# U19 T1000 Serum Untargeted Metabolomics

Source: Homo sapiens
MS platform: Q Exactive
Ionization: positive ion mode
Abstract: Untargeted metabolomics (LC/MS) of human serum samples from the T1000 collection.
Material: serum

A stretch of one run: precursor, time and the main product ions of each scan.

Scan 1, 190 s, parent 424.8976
++++ above 60% of base peak:
90.977
+++ 25-60%:
220.935
++ 5-25%:
80.948, 119.056, 193.923, 288.923, 390.826, 392.445
+ below 5%:
70.047

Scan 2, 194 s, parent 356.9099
++++ above 60% of base peak:
90.977
+++ 25-60%:
220.935
++ 5-25%:
288.923
+ below 5%:
80.948, 120.871, 244.893, 278.708

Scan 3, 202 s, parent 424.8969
++++ above 60% of base peak:
90.977, 220.935
+++ 25-60%:
288.922
++ 5-25%:
71.969, 80.948, 91.892, 144.087
+ below 5%:
51.005

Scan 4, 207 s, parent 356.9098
++++ above 60% of base peak:
90.977
+++ 25-60%:
220.935
++ 5-25%:
288.922, 319.392
+ below 5%:
56.058, 101.905, 136.081, 219.963

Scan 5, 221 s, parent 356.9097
++++ above 60% of base peak:
90.977, 220.935
+++ 25-60%:
288.922
+ below 5%:
80.948, 148.085

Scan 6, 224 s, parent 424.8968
++++ above 60% of base peak:
90.977
+++ 25-60%:
220.935, 288.922
++ 5-25%:
158.964, 168.079, 263.749, 376.216, 384.354
+ below 5%:
59.071, 72.973, 74.958, 78.043, 104.989, 198.763

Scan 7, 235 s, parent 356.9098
++++ above 60% of base peak:
90.977, 220.935
++ 5-25%:
288.922
+ below 5%:
152.894, 193.926, 257.920, 266.335, 273.991, 313.708, 352.284

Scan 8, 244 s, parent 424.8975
++++ above 60% of base peak:
90.977
+++ 25-60%:
220.935, 288.922
++ 5-25%:
80.948, 101.060
+ below 5%:
56.050, 59.050, 64.978, 70.005, 91.891, 136.082, 197.061, 291.916, 347.236

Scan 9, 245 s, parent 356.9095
++++ above 60% of base peak:
90.977
+++ 25-60%:
220.935
++ 5-25%:
175.039, 251.071, 288.922, 293.118
+ below 5%:
80.948, 91.892, 221.939, 252.074, 294.120

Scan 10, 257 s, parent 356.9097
++++ above 60% of base peak:
90.977
+++ 25-60%:
220.935
++ 5-25%:
288.922

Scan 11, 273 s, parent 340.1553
++++ above 60% of base peak:
163.039, 309.112
+++ 25-60%:
90.977, 251.070
++ 5-25%:
80.948, 147.081, 164.042, 175.084, 201.235, 204.957, 229.872, 251.967, 252.074, 310.115

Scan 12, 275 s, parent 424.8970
++++ above 60% of base peak:
90.977, 220.935
+++ 25-60%:
288.922
++ 5-25%:
59.050
+ below 5%:
76.079, 82.946, 166.026, 250.160, 274.218, 299.864, 336.102, 421.915

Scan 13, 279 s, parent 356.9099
++++ above 60% of base peak:
90.977
+++ 25-60%:
220.935
++ 5-25%:
288.922
+ below 5%:
60.087, 110.946, 233.011

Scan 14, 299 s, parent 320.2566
++++ above 60% of base peak:
320.256
++ 5-25%:
50.937, 53.983, 64.978, 80.948, 90.977, 180.052, 184.890, 199.170, 234.933, 261.864, 271.923, 292.069

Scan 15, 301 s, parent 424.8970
++++ above 60% of base peak:
90.977, 220.935
+++ 25-60%:
288.922
+ below 5%:
80.948, 89.060, 158.964, 201.107, 338.748, 364.386, 415.812

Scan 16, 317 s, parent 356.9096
++++ above 60% of base peak:
90.977, 220.935
+++ 25-60%:
288.922
+ below 5%:
231.755

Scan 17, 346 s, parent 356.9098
++++ above 60% of base peak:
90.977, 220.935
+++ 25-60%:
288.922
++ 5-25%:
80.948
+ below 5%:
91.892, 106.951

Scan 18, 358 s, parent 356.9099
++++ above 60% of base peak:
90.977
+++ 25-60%:
220.935, 288.922
++ 5-25%:
80.948
+ below 5%:
145.014, 146.897, 150.012, 187.942, 234.247

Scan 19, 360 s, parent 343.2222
++++ above 60% of base peak:
343.222
+++ 25-60%:
90.977, 163.076
++ 5-25%:
80.948, 82.945, 105.034, 109.101
+ below 5%:
62.905, 65.981, 90.974, 109.881, 161.128, 258.221

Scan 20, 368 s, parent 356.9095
++++ above 60% of base peak:
90.977
+++ 25-60%:
220.935, 288.922
++ 5-25%:
82.945, 168.920
+ below 5%:
53.009, 64.978, 68.892, 80.948, 143.078, 158.964, 270.278, 304.183

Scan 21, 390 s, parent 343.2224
++++ above 60% of base peak:
343.222
++ 5-25%:
80.948, 90.977
+ below 5%:
59.090, 81.965, 82.945, 85.046, 90.860, 90.974, 94.896, 97.065, 158.910, 245.199, 256.163

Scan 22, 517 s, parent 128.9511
++++ above 60% of base peak:
87.004
+++ 25-60%:
113.964
++ 5-25%:
77.999, 86.007, 87.055, 88.953, 96.009
+ below 5%:
84.081, 100.024, 105.003, 111.968
